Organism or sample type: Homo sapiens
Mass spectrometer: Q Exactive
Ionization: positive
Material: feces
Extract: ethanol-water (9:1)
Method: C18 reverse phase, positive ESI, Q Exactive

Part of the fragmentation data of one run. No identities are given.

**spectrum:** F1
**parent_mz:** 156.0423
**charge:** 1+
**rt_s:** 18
"MZ","RelativeIntensity"
"156.042","13"
"151.045","3"
"149.012","8"
"138.055","3"
"134.036","2"
"133.035","13"
"131.002","3"
"126.026","2"
"120.026","3"
"119.018","2"
"117.020","2"
"115.037","18"
"111.075","6"
"111.055","3"
"111.020","8"
"110.071","100"
"105.020","5"
"103.024","5"
"102.015","2"
"96.015","3"
"95.060","6"
"93.045","2"
"85.028","2"
"84.015","3"
"83.061","3"
"74.097","2"
"73.029","2"
"69.034","1"

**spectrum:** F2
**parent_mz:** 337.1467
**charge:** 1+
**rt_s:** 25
"MZ","RelativeIntensity"
"337.147","100"
"245.032","1"
"217.038","1"
"206.103","1"
"192.038","1"
"188.091","2"
"164.985","1"
"149.012","1"
"147.048","1"
"146.045","7"
"133.105","3"
"132.102","48"
"131.002","1"
"130.050","1"
"127.039","1"
"126.056","1"
"114.066","1"
"103.039","1"
"100.076","1"
"98.060","1"
"87.100","1"
"86.097","32"
"85.029","1"

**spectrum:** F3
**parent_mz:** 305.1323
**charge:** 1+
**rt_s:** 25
"MZ","RelativeIntensity"
"305.130","37"
"265.000","3"
"262.106","3"
"216.062","15"
"214.089","8"
"213.085","100"
"198.051","3"
"190.013","4"
"175.108","4"
"174.039","9"
"173.044","3"
"170.079","19"
"164.985","10"
"149.013","4"
"144.102","1"
"142.025","3"
"140.069","1"
"132.102","32"
"115.076","5"
"115.037","5"
"99.044","1"
"98.035","2"
"97.065","6"
"86.097","25"
"85.029","4"
"84.081","3"
"61.040","3"
"57.034","2"

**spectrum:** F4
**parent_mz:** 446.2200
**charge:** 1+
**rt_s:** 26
"MZ","RelativeIntensity"
"359.029","2"
"283.012","2"
"220.999","1"
"218.140","1"
"195.086","42"
"167.056","2"
"159.028","4"
"149.059","7"
"140.068","7"
"137.046","2"
"133.105","7"
"132.102","100"
"91.057","6"
"87.100","3"
"86.097","74"
"83.022","4"
"73.047","1"

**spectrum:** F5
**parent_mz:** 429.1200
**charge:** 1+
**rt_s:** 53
"MZ","RelativeIntensity"
"140.068","100"
"137.061","8"
"133.936","8"
"87.044","26"

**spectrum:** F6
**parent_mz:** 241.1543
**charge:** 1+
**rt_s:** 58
"MZ","RelativeIntensity"
"241.155","3"
"196.126","3"
"195.123","2"
"178.116","4"
"177.113","2"
"152.100","2"
"151.097","2"
"135.090","5"
"134.089","33"
"133.086","28"
"108.074","1"
"107.070","2"
"91.064","7"
"90.063","57"
"89.060","100"
"87.044","1"

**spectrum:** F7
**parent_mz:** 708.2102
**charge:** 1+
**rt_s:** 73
"MZ","RelativeIntensity"
"529.747","3"
"486.125","14"
"485.124","77"
"443.115","5"
"441.132","3"
"397.108","12"
"350.701","3"
"298.059","22"
"280.049","12"
"262.039","3"
"255.073","4"
"254.070","58"
"237.062","6"
"236.060","100"
"236.039","4"
"225.044","13"
"218.049","4"
"207.033","21"
"181.809","3"
"136.076","4"
"102.917","3"
"97.992","3"
"79.039","2"
"55.924","2"

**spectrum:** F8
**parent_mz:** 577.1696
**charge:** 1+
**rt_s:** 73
"MZ","RelativeIntensity"
"511.211","3"
"486.126","6"
"485.124","49"
"409.696","3"
"397.107","4"
"355.089","5"
"354.086","49"
"353.085","6"
"298.060","22"
"280.050","13"
"254.070","56"
"237.063","6"
"236.060","100"
"227.840","3"
"225.044","6"
"207.033","26"
"170.967","3"
"119.924","3"
"116.002","4"
"61.088","2"

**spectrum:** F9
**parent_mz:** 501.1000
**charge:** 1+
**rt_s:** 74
"MZ","RelativeIntensity"
"413.119","5"
"357.888","4"
"268.057","6"
"266.012","6"
"265.877","4"
"253.034","6"
"252.032","100"
"249.010","4"
"234.022","6"
"210.116","4"
"208.006","7"
"206.027","17"
"187.042","4"
"182.036","3"
"140.068","16"
"136.076","20"
"105.034","4"
"90.978","3"
"83.967","4"
"80.908","3"
"64.020","3"
"55.006","3"

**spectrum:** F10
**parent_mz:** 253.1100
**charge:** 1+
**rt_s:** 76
"MZ","RelativeIntensity"
"219.122","1"
"194.087","11"
"193.084","100"
"131.071","2"
"104.107","2"
"87.044","12"

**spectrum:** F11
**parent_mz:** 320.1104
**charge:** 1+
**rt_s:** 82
"MZ","RelativeIntensity"
"320.110","100"
"303.141","11"
"228.978","1"

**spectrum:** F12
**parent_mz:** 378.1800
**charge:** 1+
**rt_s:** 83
"MZ","RelativeIntensity"
"200.100","5"
"199.097","59"
"182.090","12"
"181.086","100"
"166.063","2"
"149.059","2"
"127.039","2"
"121.065","4"
"93.070","3"
"85.029","4"

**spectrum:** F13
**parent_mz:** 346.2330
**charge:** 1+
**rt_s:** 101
"MZ","RelativeIntensity"
"330.209","1"
"329.207","7"
"328.205","32"
"327.200","1"
"284.178","2"
"240.153","2"
"222.142","2"
"179.117","2"
"178.116","10"
"177.112","9"
"135.091","4"
"134.089","33"
"133.086","53"
"91.064","5"
"90.063","37"
"89.060","100"
"87.044","2"

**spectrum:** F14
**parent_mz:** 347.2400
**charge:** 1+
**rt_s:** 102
"MZ","RelativeIntensity"
"330.209","7"
"329.207","44"
"328.204","1"
"285.180","3"
"241.154","3"
"223.143","2"
"211.076","3"
"185.081","4"
"183.078","3"
"179.117","9"
"178.116","6"
"177.112","8"
"153.055","2"
"136.094","2"
"135.091","26"
"134.089","26"
"133.086","50"
"107.071","1"
"92.067","2"
"91.064","23"
"90.063","30"
"89.060","100"
"88.048","1"
"87.044","3"
"73.065","1"

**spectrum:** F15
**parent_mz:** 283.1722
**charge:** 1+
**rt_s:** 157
"MZ","RelativeIntensity"
"283.174","5"
"265.143","8"
"247.133","4"
"239.150","3"
"205.122","2"
"197.012","2"
"189.128","11"
"183.102","2"
"163.076","3"
"149.060","3"
"147.081","6"
"137.096","2"
"133.086","10"
"133.065","6"
"123.081","3"
"121.101","2"
"121.065","2"
"109.065","2"
"108.053","8"
"107.085","2"
"107.049","100"
"101.060","3"
"99.044","7"
"95.086","3"
"93.070","3"
"89.060","23"
"83.049","2"
"81.070","3"

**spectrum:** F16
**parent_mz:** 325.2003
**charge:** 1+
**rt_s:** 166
"MZ","RelativeIntensity"
"325.197","64"
"307.190","86"
"289.180","100"
"183.102","49"
"165.091","45"
"163.112","39"
"153.091","42"
"151.076","45"
"149.096","44"
"141.091","40"
"139.076","39"
"137.096","48"
"135.080","46"
"133.101","40"
"127.076","41"
"125.096","53"
"123.081","79"
"121.101","41"
"119.086","42"
"109.101","45"
"109.065","53"
"107.086","58"
"99.044","94"
"95.086","66"
"93.070","52"
"85.065","41"
"83.049","67"
"81.070","61"

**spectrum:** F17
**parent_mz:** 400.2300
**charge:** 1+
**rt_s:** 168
"MZ","RelativeIntensity"
"365.196","3"
"347.186","7"
"321.170","3"
"303.159","8"
"283.153","3"
"278.147","3"
"277.143","15"
"260.136","18"
"259.133","100"
"241.122","8"
"183.102","3"
"165.091","3"
"159.117","2"
"149.060","4"
"125.096","3"
"123.080","3"
"121.101","2"
"117.070","6"
"109.101","3"
"107.086","3"
"99.081","3"
"99.044","9"
"95.086","3"
"93.070","3"
"89.060","2"
"81.070","5"
"71.049","3"
"59.050","4"

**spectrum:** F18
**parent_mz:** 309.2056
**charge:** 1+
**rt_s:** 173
"MZ","RelativeIntensity"
"309.204","100"
"291.195","80"
"273.185","44"
"223.132","20"
"205.122","23"
"165.092","24"
"163.112","36"
"147.117","26"
"145.101","21"
"143.107","50"
"137.096","23"
"133.101","20"
"127.076","21"
"125.096","32"
"123.081","34"
"121.101","22"
"119.086","21"
"109.101","22"
"109.065","21"
"107.086","29"
"99.081","20"
"99.044","66"
"95.086","33"
"93.070","25"
"85.065","20"
"81.070","25"
"71.050","26"
"59.050","20"

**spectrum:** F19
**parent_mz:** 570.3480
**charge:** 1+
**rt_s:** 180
"MZ","RelativeIntensity"
"552.338","64"
"534.325","61"
"215.179","34"
"201.164","46"
"187.148","43"
"175.148","38"
"173.133","36"
"163.076","87"
"161.132","53"
"159.117","43"
"147.117","49"
"145.101","51"
"143.107","34"
"135.117","66"
"133.101","58"
"125.096","49"
"123.117","40"
"122.027","100"
"121.101","64"
"119.086","61"
"109.101","74"
"107.086","90"
"105.070","40"
"95.086","86"
"95.049","43"
"93.070","53"
"81.070","77"
"59.050","54"

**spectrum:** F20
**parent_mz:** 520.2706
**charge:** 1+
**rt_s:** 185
"MZ","RelativeIntensity"
"492.407","52"
"175.112","63"
"159.117","52"
"157.101","35"
"149.096","36"
"148.004","77"
"147.117","48"
"145.102","54"
"135.117","47"
"133.101","62"
"133.086","61"
"127.112","46"
"125.096","61"
"123.081","37"
"121.101","64"
"121.065","44"
"119.086","60"
"117.070","49"
"109.101","83"
"107.086","82"
"105.070","45"
"95.086","93"
"95.049","43"
"93.070","61"
"89.060","100"
"88.039","45"
"83.049","42"
"81.070","64"

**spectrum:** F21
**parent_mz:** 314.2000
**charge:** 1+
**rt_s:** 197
"MZ","RelativeIntensity"
"295.226","2"
"279.195","5"
"277.216","2"
"261.185","2"
"251.201","2"
"164.079","11"
"163.076","100"
"153.091","3"
"149.060","42"
"141.127","1"
"135.117","2"
"133.101","2"
"125.096","1"
"121.101","2"
"117.091","6"
"109.101","4"
"107.086","2"
"106.037","2"
"105.034","34"
"99.081","2"
"95.086","4"
"93.070","2"
"83.086","1"
"81.070","4"
"71.086","2"
"67.055","3"
"59.050","21"
"57.034","2"

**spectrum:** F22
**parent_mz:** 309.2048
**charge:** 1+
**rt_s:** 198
"MZ","RelativeIntensity"
"309.203","100"
"292.199","10"
"291.195","47"
"273.185","21"
"245.190","10"
"193.123","17"
"165.127","10"
"165.091","11"
"149.060","37"
"143.070","10"
"137.096","11"
"133.101","11"
"125.096","11"
"123.081","19"
"121.101","13"
"109.101","14"
"107.086","15"
"105.034","17"
"99.081","11"
"99.044","46"
"95.086","17"
"93.070","17"
"81.070","19"
"71.086","10"
"71.050","16"
"69.070","10"
"67.055","10"
"57.070","10"

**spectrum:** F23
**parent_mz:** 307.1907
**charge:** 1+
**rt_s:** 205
"MZ","RelativeIntensity"
"307.188","100"
"290.183","19"
"289.180","91"
"261.185","19"
"243.175","17"
"207.102","16"
"205.123","13"
"192.111","14"
"191.107","82"
"177.091","16"
"157.086","18"
"149.060","28"
"135.081","13"
"125.096","13"
"123.080","16"
"121.065","12"
"113.060","21"
"111.080","17"
"109.101","12"
"107.086","13"
"99.081","26"
"95.086","17"
"93.070","25"
"87.044","13"
"83.086","18"
"81.070","21"
"71.086","24"
"67.055","13"

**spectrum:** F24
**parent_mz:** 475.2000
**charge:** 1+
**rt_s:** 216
"MZ","RelativeIntensity"
"447.346","1"
"194.089","2"
"193.086","14"
"193.050","1"
"164.079","1"
"163.076","7"
"150.063","9"
"149.060","100"
"149.024","4"
"117.091","12"
"106.037","1"
"105.034","19"
"89.060","2"
"60.053","1"
"59.050","38"
"57.034","2"

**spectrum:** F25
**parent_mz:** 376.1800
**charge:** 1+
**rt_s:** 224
"MZ","RelativeIntensity"
"335.220","2"
"277.216","2"
"180.074","11"
"179.070","100"
"164.079","8"
"163.076","76"
"149.060","8"
"125.096","2"
"123.117","1"
"122.032","3"
"121.029","41"
"109.101","1"
"107.086","1"
"107.049","1"
"106.037","2"
"105.034","28"
"95.086","1"
"84.045","2"
"83.086","2"
"81.070","1"
"69.070","1"
"59.050","1"
"57.070","1"

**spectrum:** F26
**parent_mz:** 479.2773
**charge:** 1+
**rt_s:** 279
"MZ","RelativeIntensity"
"479.276","2"
"423.215","3"
"405.204","3"
"350.145","3"
"349.142","20"
"294.081","2"
"293.078","15"
"276.071","2"
"275.068","14"
"249.125","3"
"237.016","7"
"220.009","7"
"219.006","100"
"200.995","10"
"193.063","13"
"192.014","1"
"191.011","17"
"175.016","3"
"173.000","1"
"163.016","1"
"147.021","4"
"138.003","2"
"137.000","81"
"109.005","3"
"101.023","3"
"89.060","2"
"57.070","3"
"55.018","8"

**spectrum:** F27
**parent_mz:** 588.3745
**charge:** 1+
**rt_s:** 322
"MZ","RelativeIntensity"
"447.349","4"
"367.139","5"
"312.080","7"
"311.076","50"
"283.081","2"
"271.009","3"
"256.017","9"
"255.014","100"
"238.006","9"
"237.003","88"
"227.019","4"
"210.012","5"
"209.008","65"
"192.001","3"
"190.998","24"
"181.013","1"
"171.029","4"
"169.122","3"
"166.022","2"
"165.019","21"
"153.018","2"
"133.086","2"
"125.024","2"
"113.060","5"
"89.060","3"
"81.070","2"
"71.086","2"
"57.070","7"

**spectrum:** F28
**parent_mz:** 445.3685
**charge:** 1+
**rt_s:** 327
"MZ","RelativeIntensity"
"445.372","100"
"427.358","73"
"343.336","49"
"191.107","29"
"163.148","33"
"161.133","35"
"159.117","32"
"149.133","30"
"147.117","48"
"135.117","43"
"133.101","38"
"123.117","35"
"123.081","36"
"121.102","49"
"119.086","34"
"111.117","32"
"109.101","66"
"107.086","49"
"106.050","62"
"97.101","51"
"95.086","92"
"93.070","28"
"85.102","29"
"83.086","62"
"81.070","59"
"71.086","52"
"69.070","47"
"57.070","51"

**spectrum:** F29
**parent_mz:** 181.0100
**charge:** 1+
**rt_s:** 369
"MZ","RelativeIntensity"
"171.978","2"
"164.082","5"
"148.962","3"
"141.066","3"
"140.996","19"
"140.082","3"
"139.988","96"
"139.098","3"
"132.967","1"
"125.972","6"
"117.981","4"
"116.972","100"
"115.964","2"
"114.956","2"
"98.961","10"
"82.029","1"
"57.935","4"

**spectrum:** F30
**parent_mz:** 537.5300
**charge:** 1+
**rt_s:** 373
"MZ","RelativeIntensity"
"537.534","6"
"519.523","1"
"412.335","1"
"300.310","5"
"299.305","26"
"299.061","1"
"283.283","16"
"282.278","100"
"281.295","33"
"264.268","7"
"222.061","1"
"109.102","1"
"95.086","1"
"85.101","4"
"81.070","1"
"71.086","6"
"57.071","5"
"57.034","1"

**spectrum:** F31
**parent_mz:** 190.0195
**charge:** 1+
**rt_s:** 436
"MZ","RelativeIntensity"
"173.108","3"
"173.081","7"
"172.087","12"
"151.111","2"
"150.103","4"
"150.066","2"
"149.931","4"
"149.107","5"
"149.082","9"
"149.071","7"
"148.087","15"
"147.014","3"
"133.076","2"
"125.071","11"
"121.974","5"
"121.965","9"
"120.965","3"
"118.949","3"
"109.076","3"
"108.904","4"
"108.056","4"
"107.060","18"
"105.004","35"
"104.008","100"
"87.977","73"
"84.044","5"
"73.029","4"
"62.982","6"

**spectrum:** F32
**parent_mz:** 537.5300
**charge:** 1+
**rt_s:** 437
"MZ","RelativeIntensity"
"521.887","3"
"300.308","4"
"299.305","24"
"299.062","4"
"283.281","16"
"282.278","100"
"281.294","31"
"264.270","3"
"167.982","3"
"157.965","3"
"104.008","2"
"90.976","2"
"89.059","2"
"87.977","3"
"73.028","2"
"64.978","3"
"64.936","2"

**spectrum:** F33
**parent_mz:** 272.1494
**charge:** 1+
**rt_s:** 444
"MZ","RelativeIntensity"
"272.150","100"
"270.329","1"
"254.247","2"
"232.127","3"
"232.069","18"
"231.144","5"
"231.124","21"
"230.140","44"
"226.178","1"
"190.970","1"
"190.098","1"
"184.889","1"
"182.833","1"
"162.998","9"
"149.071","5"
"148.087","4"
"135.003","6"
"124.087","5"
"90.977","2"
"86.060","1"
"64.978","1"
"59.061","1"

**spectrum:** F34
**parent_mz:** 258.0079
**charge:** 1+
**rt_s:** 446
"MZ","RelativeIntensity"
"240.152","1"
"217.108","1"
"216.126","1"
"191.015","1"
"190.020","25"
"155.965","4"
"148.010","6"
"147.014","15"
"124.086","1"
"122.983","4"
"120.987","2"
"107.966","1"
"107.061","1"
"105.011","2"
"105.004","11"
"104.008","71"
"90.977","10"
"88.980","1"
"87.977","100"
"80.948","7"
"62.982","2"

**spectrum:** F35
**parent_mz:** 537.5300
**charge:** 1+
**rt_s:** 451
"MZ","RelativeIntensity"
"537.535","3"
"299.306","28"
"299.061","4"
"283.282","16"
"282.305","4"
"282.278","100"
"281.295","36"
"147.015","4"
"136.070","3"
"93.068","2"
"90.977","4"
"87.977","3"
"64.978","4"

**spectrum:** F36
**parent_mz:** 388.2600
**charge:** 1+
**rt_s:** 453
"MZ","RelativeIntensity"
"371.229","20"
"252.876","17"
"248.097","4"
"184.889","43"
"177.112","17"
"136.864","3"
"134.089","3"
"133.086","68"
"132.859","3"
"90.063","3"
"89.060","100"
"87.044","4"
"64.990","3"
"64.978","8"

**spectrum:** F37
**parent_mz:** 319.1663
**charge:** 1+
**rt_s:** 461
"MZ","RelativeIntensity"
"319.167","100"
"278.140","1"
"252.876","1"
"249.916","1"
"238.109","1"
"237.113","1"
"221.920","1"
"213.113","2"
"184.889","12"
"182.895","2"
"107.060","1"
"90.977","7"
"82.945","1"

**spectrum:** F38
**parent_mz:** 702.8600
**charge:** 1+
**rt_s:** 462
"MZ","RelativeIntensity"
"430.915","3"
"362.927","13"
"294.939","4"
"227.955","3"
"226.952","100"
"184.074","5"
"159.968","1"
"158.964","57"
"90.977","49"

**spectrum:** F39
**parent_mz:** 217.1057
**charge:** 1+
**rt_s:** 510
"MZ","RelativeIntensity"
"217.105","100"
"199.096","2"
"195.017","13"
"194.944","17"
"192.948","2"
"177.007","62"
"176.973","8"
"173.082","15"
"170.130","1"
"167.023","14"
"157.026","8"
"155.071","13"
"153.091","1"
"149.012","64"
"146.962","2"
"131.002","20"
"130.033","1"
"129.070","1"
"129.055","2"
"125.887","1"
"115.971","1"
"111.044","10"
"105.034","2"
"100.992","2"
"89.060","3"
"75.927","2"
"56.965","3"
"55.055","2"

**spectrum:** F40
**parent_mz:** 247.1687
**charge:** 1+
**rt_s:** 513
"MZ","RelativeIntensity"
"247.168","2"
"228.980","2"
"224.928","21"
"211.955","2"
"188.985","2"
"148.086","2"
"125.091","6"
"124.087","100"
"107.061","2"
"89.024","17"
"84.960","2"
"71.013","2"
"57.070","3"

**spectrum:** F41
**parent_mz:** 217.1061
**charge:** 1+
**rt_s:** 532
"MZ","RelativeIntensity"
"217.105","100"
"195.018","14"
"194.944","18"
"181.086","2"
"177.007","83"
"176.973","6"
"173.081","17"
"172.029","2"
"167.023","22"
"157.026","9"
"156.074","2"
"155.070","16"
"149.012","85"
"136.977","1"
"131.002","33"
"129.070","2"
"111.044","12"
"105.860","2"
"105.034","2"
"101.060","2"
"100.991","2"
"94.863","1"
"89.060","3"
"84.960","2"
"56.965","3"
"55.055","2"
"54.055","1"
